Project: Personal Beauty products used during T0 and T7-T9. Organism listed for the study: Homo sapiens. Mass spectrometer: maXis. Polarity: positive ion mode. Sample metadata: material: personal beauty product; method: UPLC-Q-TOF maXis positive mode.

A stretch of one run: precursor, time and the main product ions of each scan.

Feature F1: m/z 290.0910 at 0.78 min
130.0114 / 12
132.0298 / 11
157.0842 / 100
157.1116 / 19
158.0857 / 26
160.0279 / 7
214.0732 / 6
225.1116 / 10
228.1303 / 12
232.0928 / 10
241.0761 / 20
242.0649 / 16
245.0962 / 10
253.8785 / 13
262.0909 / 30
263.9867 / 16
266.9049 / 7
290.0898 / 9

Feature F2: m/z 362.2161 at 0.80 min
79.0342 / 5
79.0802 / 4
157.0834 / 48
158.0870 / 9
209.0967 / 7
228.1206 / 100
228.8305 / 5
229.1272 / 12
230.1194 / 8
230.8800 / 7
235.0308 / 7
238.1896 / 6
264.0061 / 4
316.0260 / 6
322.2694 / 7
323.9310 / 10
328.0443 / 8
346.0540 / 6

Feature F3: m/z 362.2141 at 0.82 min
131.0858 / 7
157.0835 / 65
158.0899 / 7
163.0732 / 11
207.0406 / 8
215.0983 / 10
219.0524 / 7
219.9596 / 5
228.1214 / 100
228.1574 / 9
228.8606 / 12
229.1279 / 23
303.9927 / 7
306.0724 / 7
311.2064 / 10
321.2816 / 7
328.1164 / 9
346.2242 / 8

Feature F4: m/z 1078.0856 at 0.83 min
157.0832 / 100
158.0858 / 11
159.0612 / 11
198.1086 / 13
255.0139 / 11
288.0585 / 10
307.1376 / 7
313.0432 / 9
314.9667 / 7
596.0132 / 10
609.1206 / 8
669.5076 / 13
680.4155 / 9
703.9824 / 12
788.9167 / 11
824.9605 / 13
910.8990 / 9
1029.7528 / 12

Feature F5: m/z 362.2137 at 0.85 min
91.0344 / 9
104.1174 / 7
106.8636 / 6
157.0853 / 23
158.0887 / 9
159.0838 / 6
159.1640 / 8
163.0702 / 7
191.0569 / 7
228.1204 / 100
229.1241 / 22
232.0823 / 9
245.0091 / 8
265.9964 / 8
320.1103 / 7
321.2887 / 6
341.2154 / 8
345.0341 / 7

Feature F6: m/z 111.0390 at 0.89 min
87.0001 / 74
91.0268 / 90
96.0114 / 82
96.9545 / 88
99.0116 / 100
107.0425 / 79

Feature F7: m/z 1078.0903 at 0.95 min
80.0253 / 10
157.0270 / 13
157.0846 / 100
228.1195 / 13
308.1700 / 7
344.0933 / 6
433.2581 / 11
515.0577 / 7
719.4636 / 8
722.5276 / 7
738.5071 / 8
792.8475 / 8
835.7075 / 6
836.0064 / 10
841.9604 / 6
856.0651 / 7
929.9398 / 7
965.9341 / 10

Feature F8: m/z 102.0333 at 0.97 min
79.0166 / 25
82.0205 / 32
88.0221 / 100
100.0316 / 31

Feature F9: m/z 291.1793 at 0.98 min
104.0768 / 7
107.0712 / 8
111.8464 / 9
116.9384 / 8
142.0159 / 10
157.0833 / 100
158.0905 / 16
160.0627 / 15
170.1131 / 9
174.0771 / 9
219.0788 / 7
225.1138 / 18
231.0309 / 6
233.1540 / 6
244.0826 / 10
249.1368 / 7
262.0947 / 8
263.1056 / 8

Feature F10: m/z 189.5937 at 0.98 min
84.9601 / 41
132.0618 / 49
141.0770 / 39
145.0143 / 22
155.1442 / 30
162.0081 / 30
167.9765 / 100
168.0503 / 41
170.0638 / 19
171.9356 / 22
172.1285 / 10
173.0478 / 43

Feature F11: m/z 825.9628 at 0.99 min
314.1239 / 45
356.7752 / 56
358.8886 / 43
368.1138 / 40
425.6814 / 30
453.9487 / 45
470.8982 / 35
516.4794 / 56
554.0128 / 49
561.9158 / 42
584.5085 / 53
618.5226 / 44
620.0711 / 33
620.4821 / 31
673.9486 / 41
693.9435 / 27
694.0168 / 36
825.9556 / 100

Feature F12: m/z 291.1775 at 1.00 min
85.1042 / 10
114.0585 / 12
128.1075 / 11
136.0297 / 10
157.0836 / 100
158.0858 / 8
158.2048 / 10
159.0873 / 10
160.0612 / 17
223.0572 / 10
225.1100 / 31
225.1315 / 11
234.9788 / 9
244.0875 / 11
260.1985 / 12
262.0964 / 8
280.6966 / 10
289.2101 / 10

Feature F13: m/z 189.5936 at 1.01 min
84.9594 / 72
87.0278 / 84
102.9663 / 68
113.0586 / 100
125.9878 / 24
129.9547 / 79
133.0207 / 40
147.0852 / 60
167.9799 / 44

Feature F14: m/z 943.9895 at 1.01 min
204.8011 / 5
228.1167 / 48
291.1810 / 42
406.3976 / 56
455.1905 / 42
600.0333 / 23
654.2052 / 26
699.6371 / 35
701.8631 / 32
705.1639 / 29
720.1188 / 38
739.3546 / 42
743.9835 / 31
744.5530 / 49
793.4736 / 49
885.0803 / 36
943.9821 / 92
943.9895 / 100

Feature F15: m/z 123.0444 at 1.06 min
79.0175 / 57
88.0203 / 100
91.0258 / 53
97.0281 / 65
105.9306 / 37
111.0386 / 55
112.0378 / 44
123.0463 / 52

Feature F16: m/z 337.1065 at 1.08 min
115.0074 / 75
132.1144 / 92
141.9615 / 73
144.0083 / 83
183.0179 / 29
233.9045 / 75
247.0515 / 59
262.0781 / 78
262.1006 / 70
271.8809 / 52
290.0967 / 52
295.2013 / 70
309.0953 / 64
311.6835 / 64
331.8106 / 10
335.1286 / 100
335.1687 / 32

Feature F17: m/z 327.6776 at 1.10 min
133.0873 / 50
147.1143 / 32
172.0009 / 46
180.2076 / 5
193.0792 / 39
203.0894 / 35
206.1406 / 33
211.0186 / 31
225.1123 / 100
226.1141 / 35
244.0858 / 42
267.2722 / 35
285.2750 / 17
305.9334 / 40
309.2282 / 45
311.2170 / 36

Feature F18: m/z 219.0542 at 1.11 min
136.0808 / 92
154.0782 / 68
170.1158 / 87
172.0348 / 44
173.0427 / 49
189.0071 / 32
189.0399 / 100
190.0991 / 48
191.0569 / 77
199.1004 / 69
212.9549 / 66
217.0768 / 77
219.0542 / 96

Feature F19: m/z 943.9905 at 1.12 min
349.9815 / 24
471.9084 / 31
483.9379 / 20
486.2410 / 50
493.1432 / 27
529.0792 / 43
531.9594 / 20
568.8979 / 22
604.0384 / 24
623.0452 / 40
629.1187 / 20
802.3015 / 24
819.8694 / 16
845.9969 / 29
869.7294 / 28
870.3627 / 27
921.9603 / 22
943.9922 / 100

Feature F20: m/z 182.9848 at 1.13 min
97.9680 / 46
113.9635 / 40
123.0508 / 46
125.0657 / 42
125.9834 / 40
128.0154 / 51
140.9496 / 37
141.9615 / 87
145.9735 / 43
152.0654 / 100
154.0715 / 41
159.9689 / 78
160.0280 / 44
161.0759 / 47
163.9396 / 47
165.0947 / 39
165.1151 / 39
170.1210 / 51

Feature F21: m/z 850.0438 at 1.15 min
155.9798 / 41
245.9653 / 25
279.9179 / 26
287.9606 / 39
359.9476 / 23
451.9454 / 24
482.0155 / 30
492.1107 / 24
501.0014 / 22
563.0381 / 26
595.0768 / 36
642.0892 / 31
670.9897 / 24
679.0677 / 23
749.3835 / 25
808.0034 / 100
809.1349 / 25
850.0530 / 50

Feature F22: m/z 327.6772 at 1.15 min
157.0792 / 26
158.0874 / 14
160.0808 / 26
183.0851 / 25
193.0515 / 18
209.0219 / 19
211.2091 / 30
211.9089 / 22
216.1054 / 15
225.1130 / 100
226.1678 / 32
228.1123 / 25
230.0681 / 22
230.9011 / 13
268.2708 / 21
305.0577 / 25
309.2420 / 19
327.6778 / 32

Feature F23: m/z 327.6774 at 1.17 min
154.9660 / 32
160.0355 / 50
214.0761 / 20
215.0225 / 33
215.0721 / 13
225.1140 / 100
225.2151 / 8
226.1230 / 35
227.0237 / 9
236.0681 / 40
237.1751 / 34
268.0592 / 33
273.2035 / 37
278.8878 / 14
283.0297 / 28
285.3286 / 26
288.2610 / 22
303.1787 / 29

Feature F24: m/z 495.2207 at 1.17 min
158.1174 / 33
183.9711 / 28
187.0296 / 22
214.0715 / 28
215.1595 / 23
244.0826 / 37
262.0889 / 62
290.0884 / 60
308.1014 / 28
308.1348 / 19
309.1127 / 27
318.9731 / 20
319.1471 / 22
335.1070 / 22
344.1373 / 21
393.1108 / 24
449.2144 / 100
456.1923 / 21

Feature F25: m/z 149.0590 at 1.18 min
82.0403 / 46
94.8984 / 48
105.0395 / 68
105.0648 / 44
114.0427 / 60
116.8848 / 16
117.0869 / 13
132.0034 / 100
135.1039 / 55
149.0585 / 86

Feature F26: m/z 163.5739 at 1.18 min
93.0676 / 23
112.9910 / 26
150.0609 / 28
152.0228 / 26
152.0615 / 78
161.0701 / 100

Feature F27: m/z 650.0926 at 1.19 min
166.0898 / 61
191.0541 / 52
228.1123 / 50
238.9910 / 65
315.0901 / 43
337.0930 / 52
360.1704 / 49
441.3393 / 70
444.1084 / 56
447.1972 / 52
476.0676 / 45
493.1741 / 52
505.0544 / 100
505.0946 / 61
514.6559 / 62
554.0925 / 54
583.0629 / 52
605.3973 / 45

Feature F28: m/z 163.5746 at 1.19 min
114.0224 / 54
114.0585 / 50
137.0705 / 47
139.9812 / 33
152.0611 / 100
161.0733 / 52

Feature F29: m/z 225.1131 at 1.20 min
113.9619 / 29
139.0336 / 33
141.0204 / 32
142.0231 / 32
152.1111 / 45
159.9752 / 28
178.0391 / 34
179.0671 / 20
182.9802 / 26
182.9990 / 31
188.1268 / 27
195.9877 / 22
197.0885 / 49
197.1081 / 30
206.1414 / 37
206.9806 / 34
219.0965 / 45
225.1118 / 100

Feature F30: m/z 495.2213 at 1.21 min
204.0906 / 32
214.0761 / 100
216.8863 / 38
244.0913 / 35
250.0571 / 35
260.1762 / 55
280.0675 / 49
287.0572 / 36
290.0858 / 65
319.1541 / 32
358.0531 / 37
360.9630 / 37
374.1457 / 64
382.1790 / 31
418.1151 / 31
449.2184 / 60
450.2148 / 57
460.1410 / 32

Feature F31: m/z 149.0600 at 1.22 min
96.0328 / 21
105.0391 / 100
114.0436 / 43
115.0095 / 49
123.0485 / 37
126.0547 / 53
128.0513 / 68
132.0047 / 37
137.0611 / 36
149.0607 / 80

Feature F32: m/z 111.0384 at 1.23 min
88.0210 / 91
96.0075 / 99
97.0309 / 100
99.0129 / 100

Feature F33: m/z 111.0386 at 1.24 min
79.0148 / 100
82.0367 / 46
87.0049 / 53
88.0247 / 21
91.0267 / 23
92.0005 / 31
96.0104 / 43
97.0250 / 49
98.9535 / 36
99.9488 / 13

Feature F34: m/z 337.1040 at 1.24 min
137.0891 / 32
161.0354 / 37
179.0671 / 42
193.0293 / 34
204.0508 / 25
207.0291 / 25
230.0500 / 39
237.0495 / 12
262.1005 / 30
290.0864 / 17
308.0999 / 27
332.7635 / 16
337.1086 / 100

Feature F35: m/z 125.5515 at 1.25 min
97.9908 / 100
102.9704 / 84

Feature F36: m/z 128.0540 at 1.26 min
105.0376 / 100
106.0391 / 35
109.0635 / 32
114.0434 / 44
115.0065 / 53

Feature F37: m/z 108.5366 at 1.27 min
90.9471 / 32
97.5132 / 36
98.5129 / 100

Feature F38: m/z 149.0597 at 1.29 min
87.0464 / 92
96.0328 / 100
105.0387 / 95
107.9597 / 18
114.0426 / 97
115.0053 / 72
117.0460 / 81
126.0548 / 62
128.0536 / 88
130.9675 / 69
131.0221 / 22
131.9545 / 20
136.0645 / 88

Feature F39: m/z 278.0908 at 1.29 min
83.0391 / 3
151.0244 / 39
173.0453 / 25
178.0762 / 34
189.0475 / 28
191.0596 / 32
191.0788 / 31
209.0711 / 29
219.0541 / 100
221.1227 / 24
233.1450 / 25
237.0698 / 41
237.7357 / 14
238.0687 / 30
239.8800 / 8
251.0263 / 19
265.0763 / 19
267.8867 / 35

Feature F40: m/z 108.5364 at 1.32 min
87.5051 / 41
89.5063 / 32
98.4696 / 50
98.5123 / 100

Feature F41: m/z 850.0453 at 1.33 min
259.9485 / 39
282.2575 / 27
307.9427 / 28
446.0248 / 46
500.9834 / 35
544.8051 / 40
564.9688 / 46
630.4802 / 30
644.6354 / 42
676.0248 / 61
692.9226 / 45
707.1080 / 35
727.2904 / 31
804.9948 / 35
807.9985 / 100
809.0193 / 80
810.0396 / 26
850.0372 / 84

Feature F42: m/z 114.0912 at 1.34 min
79.0536 / 9
114.0897 / 100

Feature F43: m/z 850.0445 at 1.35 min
227.9232 / 29
320.9431 / 39
444.8838 / 25
451.9561 / 23
471.9581 / 49
543.9806 / 23
549.0082 / 30
557.9880 / 53
566.1321 / 24
594.4272 / 25
617.9396 / 25
666.6403 / 31
675.9838 / 28
676.9920 / 29
686.5117 / 27
760.0825 / 40
808.0059 / 100
809.0155 / 52

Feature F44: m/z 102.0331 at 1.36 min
88.0234 / 100
91.0268 / 10
100.0343 / 38

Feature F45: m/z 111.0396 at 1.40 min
88.0024 / 61
88.0201 / 68
99.0125 / 68
107.0219 / 80
108.0175 / 100

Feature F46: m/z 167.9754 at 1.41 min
84.9602 / 74
93.0675 / 65
95.0495 / 100
97.9869 / 36
109.1029 / 75
121.0259 / 53
136.0251 / 75
136.0529 / 69
139.0403 / 62
141.0274 / 46
141.0486 / 61
143.9939 / 36
144.9593 / 49
147.0563 / 62
148.9767 / 56
149.0568 / 75
149.1005 / 58
150.0536 / 67

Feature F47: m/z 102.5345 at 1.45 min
79.0178 / 100
84.9576 / 37
88.0226 / 63
89.0273 / 34

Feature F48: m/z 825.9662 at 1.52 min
232.9276 / 47
244.8846 / 29
245.8874 / 44
254.9218 / 43
276.9589 / 47
348.9446 / 28
357.9178 / 28
359.8912 / 29
392.8586 / 28
519.9189 / 32
531.9409 / 29
577.8853 / 32
591.0828 / 29
622.9855 / 33
657.9788 / 30
679.9436 / 37
822.0053 / 33
825.9717 / 100

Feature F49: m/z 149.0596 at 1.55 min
87.0408 / 22
121.0281 / 85
121.0718 / 93
131.9978 / 100

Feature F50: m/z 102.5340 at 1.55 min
79.0156 / 45
82.0204 / 49
88.0231 / 100
97.0368 / 50

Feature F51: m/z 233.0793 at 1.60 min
102.0606 / 100
131.9750 / 73
145.0263 / 97
177.0166 / 65
186.9953 / 77
207.0378 / 56
209.0650 / 92
218.1441 / 65

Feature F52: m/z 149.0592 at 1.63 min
106.0391 / 50
115.0010 / 36
122.0206 / 47
132.0039 / 100

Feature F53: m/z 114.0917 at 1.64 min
113.9248 / 18
113.9630 / 24
114.0055 / 24
114.0692 / 41
114.0904 / 100
114.1137 / 16
114.1329 / 6

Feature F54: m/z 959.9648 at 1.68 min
319.0796 / 33
371.8421 / 45
396.0882 / 36
433.9490 / 46
487.9475 / 26
642.9256 / 37
708.6791 / 39
732.9631 / 41
755.9663 / 30
793.7482 / 43
794.7791 / 28
862.8306 / 35
923.9892 / 39
930.4846 / 28
957.9670 / 30
958.0168 / 33
958.1024 / 31
959.9550 / 100

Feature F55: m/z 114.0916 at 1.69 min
86.0809 / 29
114.0918 / 100

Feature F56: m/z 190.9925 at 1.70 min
90.9016 / 41
103.0369 / 30
121.9747 / 38
125.9884 / 26
126.9513 / 39
131.9316 / 7
139.9811 / 32
143.9962 / 65
148.9791 / 34
149.9634 / 35
163.0320 / 42
167.9763 / 100
169.9809 / 44
171.9616 / 25
174.1191 / 17

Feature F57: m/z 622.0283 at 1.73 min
194.9259 / 34
212.9142 / 25
225.9257 / 25
228.9958 / 36
245.9341 / 36
246.9265 / 33
269.9339 / 33
270.8820 / 23
291.9789 / 23
309.0288 / 24
323.9989 / 32
351.9478 / 25
361.8928 / 29
477.9997 / 25
509.1550 / 25
515.9600 / 24
540.0134 / 29
622.0294 / 100

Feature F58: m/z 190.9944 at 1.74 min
107.9597 / 35
140.0611 / 37
143.9976 / 41
149.9659 / 30
149.9830 / 49
158.0524 / 39
167.9787 / 100
180.0207 / 44
181.0170 / 8

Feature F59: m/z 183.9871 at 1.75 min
97.9687 / 89
114.9647 / 29
118.9398 / 42
121.0303 / 47
125.0323 / 37
141.9595 / 85
148.9718 / 29
149.0568 / 44
153.0515 / 40
155.0798 / 35
156.1313 / 44
159.9694 / 100
162.0132 / 29
162.0461 / 36
162.9686 / 29
164.9388 / 32
177.9805 / 36
180.0233 / 39

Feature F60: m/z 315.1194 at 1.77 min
105.0342 / 51
105.0607 / 19
109.0987 / 62
149.0598 / 100
149.9244 / 31
150.0643 / 45
157.0816 / 41
246.0430 / 38
257.2428 / 61
262.9700 / 54
272.8649 / 53
275.2608 / 39
279.1233 / 46
281.0630 / 35
296.1274 / 40
313.3209 / 26

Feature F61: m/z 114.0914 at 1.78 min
113.0226 / 6
114.0308 / 15
114.0901 / 100
114.2624 / 5

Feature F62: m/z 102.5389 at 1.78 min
79.0147 / 19
84.9594 / 14
88.0224 / 100
97.0287 / 19
97.1099 / 7

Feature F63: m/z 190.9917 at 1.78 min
100.9869 / 40
101.9581 / 58
109.1029 / 50
113.9375 / 45
116.0051 / 53
126.9580 / 41
136.9540 / 38
139.9825 / 65
143.9962 / 40
144.0200 / 38
149.9634 / 100
162.0030 / 55
167.9728 / 62
171.9928 / 36
173.1131 / 46
174.9936 / 67
175.1278 / 52
190.9935 / 40

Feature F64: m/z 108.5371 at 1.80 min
87.0037 / 33
88.5103 / 35
96.0074 / 35
97.5131 / 12
98.5120 / 100

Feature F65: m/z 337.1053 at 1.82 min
117.0911 / 10
145.0837 / 11
203.1430 / 13
236.8230 / 10
257.2184 / 10
259.9292 / 4
272.8945 / 10
279.1964 / 14
319.1646 / 19
323.3371 / 14
331.2275 / 8
335.3358 / 15
337.1047 / 100

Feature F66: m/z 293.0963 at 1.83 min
132.0640 / 100
160.0597 / 92
161.0656 / 32
164.8290 / 37
166.0833 / 54
189.0233 / 33
197.0354 / 42
207.0405 / 22
221.0457 / 45
221.1137 / 10
235.0489 / 48
277.1176 / 59
282.9994 / 30
293.0951 / 52

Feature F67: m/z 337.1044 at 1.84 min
133.1010 / 15
219.0464 / 18
239.0247 / 17
257.2376 / 13
267.0445 / 4
297.0073 / 13
313.1944 / 24
335.0266 / 15
335.3367 / 24
337.1026 / 100

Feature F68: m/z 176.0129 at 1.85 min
97.0681 / 32
106.9890 / 37
107.0095 / 37
107.0692 / 9
107.9989 / 24
116.9761 / 28
125.0012 / 27
129.0182 / 26
129.0859 / 3
130.0703 / 25
158.0044 / 100
159.9675 / 27
176.0136 / 33

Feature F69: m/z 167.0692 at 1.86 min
76.9816 / 60
139.0359 / 46
140.0423 / 50
143.9939 / 100
148.9912 / 37
151.0976 / 40

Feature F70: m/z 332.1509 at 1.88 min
149.0629 / 100
150.0658 / 56
165.9847 / 34
178.9261 / 28
249.9031 / 22
284.0238 / 14
286.0544 / 11
287.0471 / 15
298.8638 / 42
312.9271 / 24
315.0724 / 25
315.1360 / 24

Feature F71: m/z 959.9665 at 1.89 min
98.9951 / 28
351.9366 / 27
426.9827 / 34
450.7059 / 38
477.8041 / 30
528.0004 / 22
562.9484 / 25
601.9440 / 24
677.1833 / 35
679.0936 / 19
682.0913 / 30
811.8685 / 35
854.6981 / 36
898.9742 / 22
921.9781 / 34
957.9877 / 57
958.0779 / 24
959.9631 / 100

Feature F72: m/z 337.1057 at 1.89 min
118.9463 / 34
151.1099 / 18
192.9410 / 19
219.0112 / 13
232.8354 / 19
254.0464 / 16
257.2568 / 13
258.8664 / 24
274.0749 / 11
304.1764 / 23
305.9333 / 11
307.0783 / 9
309.1232 / 16
322.3157 / 20
327.0081 / 19
337.1077 / 100

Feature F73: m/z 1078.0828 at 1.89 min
136.0576 / 12
157.0846 / 100
158.0874 / 7
159.0110 / 7
159.1565 / 9
498.9033 / 6
548.9336 / 6
628.6898 / 9
680.0576 / 7
726.8351 / 6
755.4800 / 7
774.9083 / 14
781.1798 / 11
906.3924 / 7
922.0095 / 7
943.9924 / 10
960.9537 / 6
1057.9226 / 7

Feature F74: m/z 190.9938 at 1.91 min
78.0844 / 54
100.9469 / 47
139.9411 / 44
139.9787 / 39
143.9970 / 38
144.0558 / 12
149.9632 / 51
167.9759 / 100
168.9095 / 34
168.9792 / 37
190.9923 / 46
